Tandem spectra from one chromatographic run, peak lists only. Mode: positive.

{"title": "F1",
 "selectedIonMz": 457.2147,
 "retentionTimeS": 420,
 "peak_list": [[165.006, 100], [184.886, 66], [198.953, 66], [261.123, 51], [304.703, 26], [338.166, 77], [404.822, 83], [417.465, 83], [420.998, 47], [433.314, 23], [455.328, 68]]}

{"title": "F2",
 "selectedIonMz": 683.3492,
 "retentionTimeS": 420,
 "peak_list": [[225.042, 27], [237.109, 33], [240.097, 28], [242.134, 31], [255.185, 29], [268.928, 44], [268.990, 36], [299.890, 25], [312.141, 51], [341.015, 29], [353.264, 100], [354.263, 32], [357.143, 31], [391.320, 27], [426.817, 44], [431.096, 31], [478.868, 26], [571.446, 26], [648.841, 36], [680.451, 48], [680.555, 31], [681.436, 28]]}

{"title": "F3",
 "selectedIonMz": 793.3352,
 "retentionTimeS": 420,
 "peak_list": [[107.968, 81], [129.986, 100], [158.965, 68], [197.057, 65], [205.043, 59], [215.981, 65], [233.920, 63], [242.840, 81], [275.192, 61], [303.946, 68], [314.840, 67], [371.155, 67], [406.193, 67], [415.151, 72], [445.924, 67], [480.520, 61], [506.319, 63], [526.311, 83], [573.480, 80], [653.188, 68], [665.735, 85], [740.663, 61]]}

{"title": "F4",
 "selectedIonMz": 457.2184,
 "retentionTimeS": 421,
 "peak_list": [[176.140, 96], [189.164, 100], [207.914, 94], [221.837, 43], [242.301, 96], [245.265, 76], [295.190, 67], [309.211, 76], [311.294, 67], [339.352, 94], [366.218, 98], [410.307, 65], [455.354, 61], [457.216, 61]]}

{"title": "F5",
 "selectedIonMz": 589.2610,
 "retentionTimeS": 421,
 "peak_list": [[156.951, 53], [185.081, 73], [193.118, 84], [203.090, 77], [222.942, 64], [267.107, 60], [269.872, 71], [302.235, 61], [305.186, 68], [337.105, 64], [356.713, 66], [379.065, 53], [382.362, 73], [411.352, 58], [445.785, 73], [468.007, 55], [480.573, 58], [518.704, 55], [545.360, 53], [585.067, 73], [587.177, 66], [587.378, 100]]}

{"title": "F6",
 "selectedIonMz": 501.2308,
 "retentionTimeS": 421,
 "peak_list": [[145.002, 73], [145.101, 92], [148.013, 10], [327.232, 81], [368.048, 98], [371.144, 73], [375.134, 71], [413.688, 52], [436.455, 65], [451.924, 100], [473.149, 42], [480.193, 63], [489.501, 33], [496.918, 10], [499.363, 56]]}

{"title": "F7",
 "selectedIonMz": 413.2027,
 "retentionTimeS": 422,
 "peak_list": [[98.071, 70], [156.092, 72], [173.094, 49], [203.794, 66], [224.102, 85], [232.143, 57], [235.008, 57], [286.805, 100], [296.680, 58], [297.271, 70], [306.049, 15], [309.135, 72], [329.764, 74], [353.147, 91], [367.262, 58], [371.166, 51], [389.175, 25], [398.170, 79]]}

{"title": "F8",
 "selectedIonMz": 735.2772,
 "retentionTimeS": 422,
 "peak_list": [[158.965, 84], [187.065, 84], [191.928, 86], [243.939, 90], [252.879, 78], [271.903, 70], [311.059, 68], [329.240, 66], [364.749, 64], [378.763, 94], [392.784, 88], [394.865, 64], [409.122, 94], [420.214, 70], [440.853, 70], [464.200, 80], [472.223, 94], [558.405, 94], [578.385, 68], [630.849, 66], [684.783, 100], [717.208, 86]]}

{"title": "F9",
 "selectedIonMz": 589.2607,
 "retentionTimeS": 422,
 "peak_list": [[117.055, 78], [156.946, 89], [184.883, 76], [185.035, 96], [185.086, 100], [200.861, 56], [232.896, 76], [251.015, 78], [268.817, 91], [285.014, 63], [311.249, 68], [318.936, 78], [326.807, 50], [337.105, 76], [369.799, 46], [371.174, 57], [431.216, 52], [451.273, 61], [517.373, 54], [545.350, 70], [555.859, 85], [587.033, 70]]}

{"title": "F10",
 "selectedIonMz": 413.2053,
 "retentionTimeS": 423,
 "peak_list": [[94.962, 94], [141.082, 90], [193.877, 80], [255.064, 58], [357.653, 90], [371.157, 24], [411.667, 100]]}

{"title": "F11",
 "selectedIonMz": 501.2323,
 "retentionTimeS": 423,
 "peak_list": [[161.132, 100], [162.941, 35], [168.067, 78], [203.243, 89], [208.966, 44], [226.959, 42], [252.882, 67], [259.120, 65], [332.128, 65], [462.791, 49], [481.358, 22], [481.808, 22]]}

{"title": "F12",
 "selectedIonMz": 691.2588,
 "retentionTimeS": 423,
 "peak_list": [[169.023, 95], [184.891, 55], [185.894, 56], [198.104, 52], [235.952, 77], [259.941, 100], [287.203, 69], [311.287, 65], [336.254, 79], [336.930, 76], [346.799, 58], [352.908, 53], [353.271, 77], [355.117, 61], [412.329, 52], [445.739, 60], [452.208, 60], [480.333, 90], [622.370, 58], [632.961, 65], [646.451, 55], [679.455, 52]]}

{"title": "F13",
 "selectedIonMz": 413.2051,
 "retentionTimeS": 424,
 "peak_list": [[115.925, 81], [131.002, 98], [131.091, 79], [171.099, 81], [184.880, 75], [199.153, 92], [219.178, 71], [224.010, 77], [239.207, 60], [297.275, 100], [301.132, 77], [308.950, 56], [371.144, 56], [393.246, 40], [398.155, 69]]}

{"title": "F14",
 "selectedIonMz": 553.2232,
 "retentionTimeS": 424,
 "peak_list": [[107.964, 46], [149.952, 89], [157.063, 54], [186.883, 62], [196.912, 73], [210.110, 67], [296.327, 54], [298.344, 65], [302.841, 70], [311.280, 40], [313.191, 73], [323.062, 48], [358.143, 48], [388.261, 37], [406.787, 52], [419.162, 67], [466.235, 59], [497.166, 59], [547.026, 54], [550.614, 83], [551.348, 100], [551.621, 89]]}

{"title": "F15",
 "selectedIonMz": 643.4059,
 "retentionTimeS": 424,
 "peak_list": [[118.999, 57], [121.016, 61], [122.018, 56], [155.020, 57], [184.894, 57], [203.059, 62], [247.120, 59], [252.882, 66], [267.091, 71], [283.256, 52], [354.281, 51], [371.148, 66], [378.767, 62], [391.309, 100], [393.322, 90], [538.896, 59], [543.447, 52], [562.188, 52], [573.189, 61], [626.562, 64], [640.405, 62], [641.421, 66]]}

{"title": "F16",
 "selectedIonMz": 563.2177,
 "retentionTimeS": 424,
 "peak_list": [[140.143, 57], [184.892, 88], [226.953, 71], [236.916, 84], [242.840, 67], [265.071, 55], [267.263, 57], [282.279, 61], [326.807, 76], [343.136, 92], [357.149, 96], [359.866, 55], [387.802, 73], [391.381, 49], [458.928, 67], [507.130, 29], [516.807, 59], [532.365, 90], [545.356, 65], [560.286, 35], [560.382, 41], [561.386, 100]]}

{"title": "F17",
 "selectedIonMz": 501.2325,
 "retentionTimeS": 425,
 "peak_list": [[118.840, 72], [158.970, 98], [184.887, 74], [193.085, 89], [215.125, 100], [223.123, 57], [252.920, 83], [255.004, 87], [341.248, 68], [346.936, 70], [365.259, 89], [383.098, 77], [383.265, 58], [397.174, 77], [408.422, 85], [423.702, 53], [426.702, 87], [427.031, 70], [461.093, 79], [463.198, 91], [464.171, 58], [494.782, 53]]}

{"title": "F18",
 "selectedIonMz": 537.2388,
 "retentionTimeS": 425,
 "peak_list": [[129.988, 68], [156.983, 77], [162.934, 32], [173.089, 45], [196.134, 87], [197.976, 77], [290.932, 83], [313.042, 100], [325.273, 49], [330.951, 60], [353.151, 87], [370.201, 62], [429.168, 62], [461.371, 57], [477.328, 64], [479.300, 57], [519.244, 49], [521.333, 64], [523.320, 79], [533.706, 62], [535.326, 68]]}

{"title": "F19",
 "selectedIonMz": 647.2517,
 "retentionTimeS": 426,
 "peak_list": [[121.015, 67], [132.102, 51], [135.084, 58], [137.013, 61], [138.002, 77], [153.004, 70], [154.005, 67], [155.012, 52], [171.006, 67], [184.883, 51], [191.107, 59], [193.069, 58], [199.088, 54], [252.873, 54], [299.959, 54], [310.842, 81], [336.262, 49], [371.159, 75], [373.294, 67], [391.313, 100], [515.302, 75], [645.020, 71]]}

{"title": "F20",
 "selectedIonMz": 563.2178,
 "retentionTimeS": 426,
 "peak_list": [[107.964, 54], [132.987, 59], [168.090, 84], [175.153, 46], [175.892, 68], [184.888, 43], [186.883, 30], [200.856, 83], [223.779, 7], [310.298, 25], [312.321, 55], [343.232, 38], [343.789, 43], [346.936, 34], [357.149, 100], [360.044, 38], [402.316, 36], [463.198, 45], [502.310, 49], [548.479, 45], [561.402, 51], [561.565, 53]]}

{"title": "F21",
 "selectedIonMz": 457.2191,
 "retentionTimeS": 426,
 "peak_list": [[152.014, 74], [155.988, 62], [172.127, 39], [173.089, 100], [184.889, 44], [211.034, 62], [266.925, 66], [344.095, 64], [357.891, 57], [365.902, 49], [370.152, 61], [371.156, 44], [389.891, 33], [418.662, 48], [427.233, 61], [437.284, 66], [440.014, 54], [453.907, 46], [454.654, 59], [455.316, 48]]}

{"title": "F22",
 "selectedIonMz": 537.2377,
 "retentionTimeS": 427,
 "peak_list": [[151.046, 100], [182.889, 62], [184.124, 73], [184.889, 84], [248.242, 18], [252.826, 47], [319.797, 98], [369.210, 75], [371.159, 78], [386.283, 60], [395.724, 49], [419.013, 64], [431.026, 16], [439.200, 96], [495.451, 33], [516.292, 62], [533.394, 49]]}

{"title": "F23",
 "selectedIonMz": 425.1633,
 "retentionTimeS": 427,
 "peak_list": [[101.002, 85], [119.086, 61], [124.131, 100], [145.101, 57], [203.175, 48], [239.124, 69], [251.094, 83], [260.976, 52], [309.286, 61], [311.288, 83], [337.303, 37], [366.668, 24], [409.240, 67]]}

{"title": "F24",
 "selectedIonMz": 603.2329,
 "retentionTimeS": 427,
 "peak_list": [[123.938, 74], [129.984, 58], [145.067, 64], [182.980, 68], [195.004, 56], [213.002, 64], [226.945, 52], [229.012, 50], [243.117, 52], [249.089, 58], [260.940, 55], [263.109, 48], [265.957, 50], [271.107, 48], [273.932, 52], [287.139, 48], [301.212, 48], [340.784, 62], [375.293, 47], [441.702, 58], [537.395, 50], [557.390, 100]]}

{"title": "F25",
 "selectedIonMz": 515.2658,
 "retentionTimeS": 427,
 "peak_list": [[115.022, 41], [131.002, 52], [143.014, 40], [158.965, 58], [161.032, 59], [161.117, 12], [173.173, 25], [184.888, 100], [185.886, 52], [187.987, 44], [226.948, 41], [254.842, 6], [267.983, 62], [271.172, 46], [282.316, 30], [329.208, 22], [340.876, 81], [473.029, 20], [513.393, 43], [513.429, 33]]}

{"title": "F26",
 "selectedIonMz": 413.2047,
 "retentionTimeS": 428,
 "peak_list": [[116.986, 96], [122.974, 76], [127.853, 72], [141.002, 85], [142.086, 85], [143.902, 98], [211.086, 78], [219.060, 52], [231.056, 50], [234.999, 72], [257.972, 48], [266.012, 70], [288.077, 78], [306.151, 44], [308.764, 70], [310.880, 85], [371.162, 100], [382.346, 44], [389.839, 59], [396.211, 54], [396.410, 61], [413.199, 44]]}

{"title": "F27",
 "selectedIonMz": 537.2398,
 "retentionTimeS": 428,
 "peak_list": [[135.003, 79], [194.979, 85], [200.954, 91], [251.975, 62], [276.048, 51], [285.310, 96], [297.133, 47], [323.155, 38], [326.818, 28], [343.239, 57], [371.175, 57], [399.296, 100], [407.185, 53], [420.048, 53], [425.178, 83], [440.444, 79], [442.786, 30], [474.679, 55], [534.617, 49]]}

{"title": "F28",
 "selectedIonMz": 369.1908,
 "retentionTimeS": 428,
 "peak_list": [[235.127, 53], [249.256, 84], [283.270, 100], [303.066, 31], [366.405, 41]]}

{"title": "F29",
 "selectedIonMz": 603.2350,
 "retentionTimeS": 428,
 "peak_list": [[129.986, 57], [133.104, 72], [158.957, 73], [166.983, 83], [179.003, 90], [181.001, 100], [184.889, 60], [210.988, 62], [214.110, 58], [214.988, 70], [220.033, 60], [221.876, 67], [267.123, 77], [268.090, 55], [411.384, 65], [413.005, 63], [493.459, 67], [508.673, 53], [529.389, 65], [547.343, 55], [600.486, 58], [601.467, 63]]}

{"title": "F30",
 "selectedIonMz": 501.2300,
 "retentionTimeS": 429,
 "peak_list": [[135.003, 60], [158.972, 66], [162.944, 60], [173.079, 54], [184.885, 100], [197.091, 56], [221.065, 63], [226.958, 76], [259.245, 67], [301.205, 44], [348.792, 16], [387.176, 43], [391.885, 24], [402.843, 44], [419.237, 41], [439.204, 46], [483.461, 39], [492.381, 51], [492.845, 14], [498.303, 44]]}

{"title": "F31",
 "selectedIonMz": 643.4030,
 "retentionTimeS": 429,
 "peak_list": [[114.009, 31], [121.016, 27], [122.014, 36], [137.010, 89], [153.004, 100], [167.101, 29], [171.011, 64], [242.921, 24], [266.249, 24], [283.273, 41], [312.828, 26], [364.882, 29], [373.867, 26], [391.305, 66], [408.282, 29], [410.839, 28], [467.827, 33], [497.100, 24], [597.865, 31], [607.888, 24], [641.482, 35], [641.880, 27]]}

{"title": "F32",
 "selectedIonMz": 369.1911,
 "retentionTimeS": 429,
 "peak_list": [[129.075, 93], [156.956, 54], [160.956, 65], [173.029, 39], [287.118, 83], [292.335, 76], [311.108, 80], [321.133, 74], [326.146, 100], [328.811, 35], [336.097, 72]]}

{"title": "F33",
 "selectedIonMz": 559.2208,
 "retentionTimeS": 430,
 "peak_list": [[135.003, 60], [173.076, 83], [184.886, 67], [237.971, 52], [252.892, 100], [263.725, 66], [281.300, 81], [282.283, 55], [294.937, 47], [320.110, 60], [331.349, 55], [332.814, 62], [355.151, 78], [403.218, 52], [404.226, 62], [413.294, 60], [422.233, 47], [491.048, 47], [505.236, 78], [514.393, 64], [555.690, 45], [556.582, 79]]}

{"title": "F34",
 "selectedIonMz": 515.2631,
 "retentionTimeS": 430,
 "peak_list": [[115.027, 53], [128.953, 40], [143.017, 100], [144.818, 34], [146.880, 35], [158.965, 46], [175.950, 58], [183.042, 41], [184.888, 32], [185.888, 30], [251.047, 59], [269.232, 49], [279.082, 38], [314.226, 66], [348.224, 54], [423.780, 28], [435.309, 68], [451.261, 31], [457.323, 41], [472.327, 31], [513.333, 32], [515.259, 43]]}

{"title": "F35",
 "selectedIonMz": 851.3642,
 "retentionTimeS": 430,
 "peak_list": [[158.962, 57], [199.023, 51], [232.228, 85], [271.880, 46], [284.816, 48], [298.101, 60], [335.273, 51], [346.803, 55], [369.256, 75], [376.883, 55], [406.948, 55], [413.976, 49], [460.371, 46], [463.181, 57], [466.691, 48], [537.401, 100], [538.393, 80], [554.733, 74], [622.762, 48], [624.865, 52], [808.013, 58], [814.710, 48]]}

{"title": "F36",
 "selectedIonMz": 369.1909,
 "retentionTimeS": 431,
 "peak_list": [[168.057, 84], [184.894, 95], [190.997, 91], [215.087, 95], [272.051, 27], [273.244, 100], [282.276, 77], [312.187, 73], [324.326, 82], [325.337, 91], [355.320, 66]]}

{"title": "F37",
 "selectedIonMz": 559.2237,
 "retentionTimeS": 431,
 "peak_list": [[156.939, 67], [157.096, 95], [238.982, 61], [254.944, 68], [259.858, 44], [264.016, 100], [285.848, 84], [287.223, 54], [311.294, 68], [313.303, 63], [337.229, 95], [354.270, 89], [357.145, 72], [400.812, 89], [411.267, 63], [447.754, 75], [473.340, 49], [473.440, 61], [515.681, 93], [528.253, 65], [535.446, 47], [557.230, 47]]}

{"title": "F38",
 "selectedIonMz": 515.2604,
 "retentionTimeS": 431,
 "peak_list": [[115.020, 95], [117.061, 75], [184.890, 100], [206.128, 82], [224.889, 55], [227.199, 71], [233.084, 47], [250.854, 73], [254.886, 51], [256.242, 69], [261.130, 80], [270.209, 56], [306.952, 51], [358.301, 42], [383.983, 67], [397.750, 65], [466.725, 42], [508.902, 31], [509.288, 47], [512.824, 42], [513.352, 73], [515.261, 45]]}

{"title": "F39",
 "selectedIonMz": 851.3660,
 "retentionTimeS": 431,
 "peak_list": [[172.038, 76], [226.948, 77], [243.939, 64], [282.831, 52], [339.235, 55], [372.160, 55], [429.296, 62], [457.237, 74], [472.232, 52], [482.193, 61], [509.104, 61], [537.383, 58], [538.373, 100], [554.208, 86], [563.987, 52], [565.141, 52], [708.568, 58], [718.025, 50], [732.173, 62], [803.822, 47], [818.514, 71], [849.273, 64]]}

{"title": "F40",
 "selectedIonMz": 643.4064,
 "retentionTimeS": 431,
 "peak_list": [[118.999, 27], [120.939, 44], [121.014, 27], [124.011, 30], [126.925, 30], [137.008, 100], [138.033, 32], [150.977, 31], [153.001, 67], [155.018, 34], [169.036, 29], [184.970, 30], [191.870, 28], [215.180, 29], [255.227, 30], [284.263, 38], [344.812, 29], [390.673, 30], [391.305, 62], [418.299, 30], [607.421, 38], [641.435, 67]]}

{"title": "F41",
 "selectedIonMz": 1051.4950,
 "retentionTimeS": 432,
 "peak_list": [[129.988, 17], [157.136, 14], [216.850, 13], [226.956, 14], [305.962, 16], [330.241, 11], [384.825, 13], [465.905, 14], [515.812, 11], [522.337, 12], [525.585, 15], [536.930, 13], [537.396, 100], [538.390, 37], [539.380, 23], [540.389, 11], [540.727, 15], [553.187, 15], [677.423, 22], [731.898, 19], [747.814, 12], [881.242, 11]]}

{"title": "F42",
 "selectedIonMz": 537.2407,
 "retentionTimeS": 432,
 "peak_list": [[115.024, 86], [126.927, 63], [175.032, 65], [184.807, 48], [184.889, 61], [186.084, 56], [189.129, 58], [216.965, 66], [224.883, 63], [263.037, 77], [268.110, 53], [282.273, 58], [284.816, 48], [302.025, 58], [360.701, 68], [371.152, 60], [373.244, 65], [439.713, 79], [474.328, 61], [526.476, 63], [535.301, 100], [535.381, 60]]}

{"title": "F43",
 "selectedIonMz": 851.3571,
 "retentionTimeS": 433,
 "peak_list": [[184.891, 56], [286.879, 24], [292.866, 31], [295.943, 26], [309.051, 30], [330.973, 28], [337.098, 60], [342.808, 30], [377.134, 30], [378.898, 34], [426.739, 28], [478.912, 26], [492.876, 35], [502.859, 28], [508.682, 32], [535.368, 32], [537.391, 100], [538.393, 26], [559.803, 27], [593.168, 26], [796.116, 25], [846.960, 32]]}

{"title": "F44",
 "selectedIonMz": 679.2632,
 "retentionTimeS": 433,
 "peak_list": [[128.949, 33], [134.975, 35], [158.960, 40], [173.107, 43], [184.897, 47], [199.167, 50], [310.873, 37], [320.830, 30], [324.982, 43], [357.142, 40], [378.217, 47], [431.753, 33], [439.208, 32], [448.209, 38], [524.828, 41], [536.981, 34], [537.396, 39], [575.369, 30], [650.394, 53], [650.435, 40], [676.973, 33], [677.466, 100]]}

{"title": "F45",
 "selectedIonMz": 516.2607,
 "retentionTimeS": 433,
 "peak_list": [[105.003, 31], [107.964, 74], [115.014, 84], [127.073, 100], [128.949, 62], [143.015, 62], [161.042, 70], [170.104, 8], [182.883, 79], [184.894, 79], [214.772, 41], [282.049, 80], [354.148, 8], [359.017, 51], [366.751, 39], [378.058, 54], [447.274, 49], [491.542, 41], [508.583, 16], [513.392, 52], [514.105, 23]]}

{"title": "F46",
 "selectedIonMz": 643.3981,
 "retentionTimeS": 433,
 "peak_list": [[119.007, 39], [121.017, 49], [128.955, 60], [137.003, 100], [153.004, 40], [159.083, 34], [171.011, 89], [207.075, 46], [213.002, 37], [283.257, 50], [301.212, 37], [311.284, 39], [337.102, 48], [371.155, 39], [391.302, 77], [392.311, 35], [419.917, 36], [501.356, 35], [538.379, 43], [611.406, 44], [612.332, 52], [641.435, 75]]}

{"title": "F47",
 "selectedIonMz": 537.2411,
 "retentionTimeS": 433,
 "peak_list": [[135.000, 73], [145.098, 100], [184.894, 44], [185.040, 55], [200.867, 76], [202.079, 58], [206.906, 53], [270.851, 100], [308.786, 60], [318.137, 85], [345.293, 69], [366.912, 58], [368.247, 58], [372.733, 38], [425.873, 49], [430.939, 45], [441.155, 75], [457.357, 47], [474.853, 65], [513.028, 64], [534.378, 62], [535.373, 60]]}

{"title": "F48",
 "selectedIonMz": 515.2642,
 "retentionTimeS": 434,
 "peak_list": [[123.940, 41], [133.031, 31], [136.006, 32], [143.017, 100], [161.027, 36], [184.890, 32], [202.863, 17], [239.872, 31], [344.982, 28], [361.711, 13], [380.411, 50], [385.275, 37], [395.297, 20], [396.319, 37], [399.212, 25], [477.185, 21], [513.524, 33], [515.259, 42]]}

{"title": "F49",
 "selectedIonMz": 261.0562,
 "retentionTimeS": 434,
 "peak_list": [[245.122, 100], [246.096, 87], [246.130, 56], [248.132, 90]]}

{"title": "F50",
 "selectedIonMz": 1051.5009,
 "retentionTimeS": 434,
 "peak_list": [[107.964, 9], [161.019, 9], [175.947, 9], [226.946, 12], [266.967, 8], [301.215, 8], [306.872, 10], [306.987, 10], [311.081, 8], [329.255, 8], [371.159, 8], [376.423, 8], [391.224, 9], [439.372, 8], [500.501, 11], [537.393, 100], [538.398, 39], [539.356, 11], [539.389, 19], [683.753, 9], [860.989, 10], [908.606, 8]]}

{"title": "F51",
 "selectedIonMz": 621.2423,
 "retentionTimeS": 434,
 "peak_list": [[184.886, 46], [215.984, 55], [224.997, 58], [242.949, 74], [298.923, 83], [331.893, 66], [332.898, 49], [334.185, 78], [340.347, 54], [409.135, 69], [431.175, 46], [442.715, 49], [445.731, 66], [517.011, 46], [527.349, 57], [531.378, 65], [537.373, 60], [579.329, 51], [582.976, 54], [619.296, 74], [619.370, 100], [619.402, 88]]}

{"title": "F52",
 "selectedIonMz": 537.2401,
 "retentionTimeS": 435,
 "peak_list": [[111.126, 100], [153.103, 75], [158.198, 91], [184.889, 89], [187.106, 89], [201.107, 50], [235.176, 66], [235.769, 75], [275.787, 59], [284.820, 79], [299.208, 70], [307.151, 84], [363.770, 75], [369.193, 64], [370.206, 96], [371.140, 71], [383.344, 61], [413.199, 96], [529.527, 79], [530.645, 73], [534.329, 75], [535.382, 50]]}

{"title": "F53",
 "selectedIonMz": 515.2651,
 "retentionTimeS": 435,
 "peak_list": [[105.003, 46], [107.973, 44], [115.025, 49], [116.024, 41], [143.014, 100], [144.015, 39], [160.033, 5], [169.093, 40], [184.883, 37], [185.181, 38], [193.066, 43], [252.876, 29], [283.243, 16], [469.365, 24], [474.129, 28], [488.252, 18], [511.177, 12], [513.372, 22]]}

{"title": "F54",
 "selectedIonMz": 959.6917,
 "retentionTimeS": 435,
 "peak_list": [[176.071, 53], [184.891, 36], [231.092, 39], [231.928, 43], [265.954, 39], [300.811, 38], [310.849, 63], [320.232, 53], [333.832, 50], [337.230, 52], [379.868, 66], [380.858, 54], [382.833, 37], [417.848, 45], [422.270, 45], [537.394, 47], [538.398, 100], [543.221, 39], [582.735, 41], [656.724, 55], [719.178, 38], [939.624, 37]]}

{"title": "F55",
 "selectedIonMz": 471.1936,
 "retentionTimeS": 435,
 "peak_list": [[108.922, 91], [116.064, 94], [172.117, 72], [184.883, 85], [273.185, 100], [357.198, 53], [369.222, 68], [385.166, 49], [401.430, 94], [433.812, 91], [453.200, 38], [465.450, 62], [466.937, 17], [467.268, 26]]}

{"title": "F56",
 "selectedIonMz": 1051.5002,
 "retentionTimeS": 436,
 "peak_list": [[128.951, 4], [132.911, 5], [226.956, 5], [294.863, 4], [294.938, 4], [355.999, 5], [386.432, 5], [460.154, 4], [489.986, 4], [536.921, 5], [537.391, 100], [538.403, 27], [539.397, 11], [540.392, 8], [541.390, 5], [574.363, 4], [585.829, 4], [626.095, 4], [640.786, 4], [665.947, 6], [764.886, 4], [779.059, 4]]}

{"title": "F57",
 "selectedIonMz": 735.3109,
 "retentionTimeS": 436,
 "peak_list": [[123.943, 79], [132.982, 58], [135.000, 65], [171.134, 55], [184.888, 59], [226.950, 61], [254.877, 55], [346.782, 100], [359.867, 65], [368.098, 77], [402.835, 58], [403.762, 65], [427.291, 67], [457.830, 53], [481.254, 71], [495.247, 59], [538.379, 53], [586.672, 61], [669.418, 68], [697.430, 55], [699.997, 59], [733.551, 88]]}

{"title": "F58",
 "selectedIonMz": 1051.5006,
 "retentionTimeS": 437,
 "peak_list": [[158.965, 6], [184.894, 6], [264.926, 7], [265.967, 6], [270.972, 8], [369.287, 6], [385.181, 5], [510.834, 6], [521.169, 6], [537.313, 6], [537.393, 100], [538.397, 37], [539.403, 17], [540.403, 6], [541.408, 6], [590.955, 5], [601.735, 5], [738.212, 7], [828.647, 5], [834.202, 6], [845.629, 5], [976.610, 7]]}

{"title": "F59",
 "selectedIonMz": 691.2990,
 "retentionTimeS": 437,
 "peak_list": [[128.951, 59], [130.004, 66], [184.888, 71], [217.079, 50], [240.872, 71], [242.856, 59], [258.964, 49], [268.834, 70], [311.291, 64], [313.863, 64], [362.025, 53], [362.707, 49], [371.155, 100], [371.198, 70], [382.101, 66], [407.285, 47], [464.308, 47], [490.850, 64], [499.357, 56], [621.427, 51], [675.648, 50], [689.343, 81]]}

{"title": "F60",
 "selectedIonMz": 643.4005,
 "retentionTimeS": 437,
 "peak_list": [[121.014, 66], [122.967, 35], [135.005, 33], [145.060, 40], [153.010, 39], [161.049, 36], [226.948, 36], [283.271, 43], [311.295, 35], [340.141, 32], [351.213, 38], [391.299, 57], [407.289, 84], [562.377, 38], [606.382, 52], [606.902, 40], [607.363, 37], [608.914, 34], [636.446, 34], [640.939, 36], [641.433, 100], [641.481, 33]]}

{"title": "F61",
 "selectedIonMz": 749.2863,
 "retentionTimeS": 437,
 "peak_list": [[107.968, 93], [123.135, 100], [124.016, 75], [132.987, 72], [192.149, 81], [210.999, 65], [235.088, 65], [236.147, 68], [240.850, 58], [243.933, 75], [268.045, 70], [306.112, 63], [329.129, 72], [329.212, 56], [385.382, 61], [478.311, 75], [537.416, 89], [538.398, 67], [574.138, 60], [587.496, 61], [661.905, 79], [683.529, 79]]}

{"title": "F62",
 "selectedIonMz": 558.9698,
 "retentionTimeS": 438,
 "peak_list": [[133.083, 61], [162.936, 40], [199.130, 63], [214.005, 38], [216.909, 39], [252.882, 51], [267.868, 36], [289.155, 50], [301.208, 49], [313.859, 53], [402.287, 51], [412.713, 53], [457.177, 28], [485.265, 31], [513.288, 72], [525.411, 32], [540.514, 51], [556.403, 47], [557.335, 100], [557.380, 65], [557.436, 56]]}

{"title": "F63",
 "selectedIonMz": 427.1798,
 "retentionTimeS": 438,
 "peak_list": [[112.961, 71], [184.888, 33], [187.068, 63], [188.147, 58], [245.883, 33], [246.095, 47], [309.691, 46], [311.297, 100], [331.939, 32], [367.411, 33], [379.886, 6], [409.360, 42], [425.293, 41]]}

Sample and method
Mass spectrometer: maXis
This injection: method: Bruker maXis qTOF, positive ESI, C18 reversed phase LC-MS/MS; material: natural product library compound MLS001158712; run type: standard
Title: NIH Natural Products Library
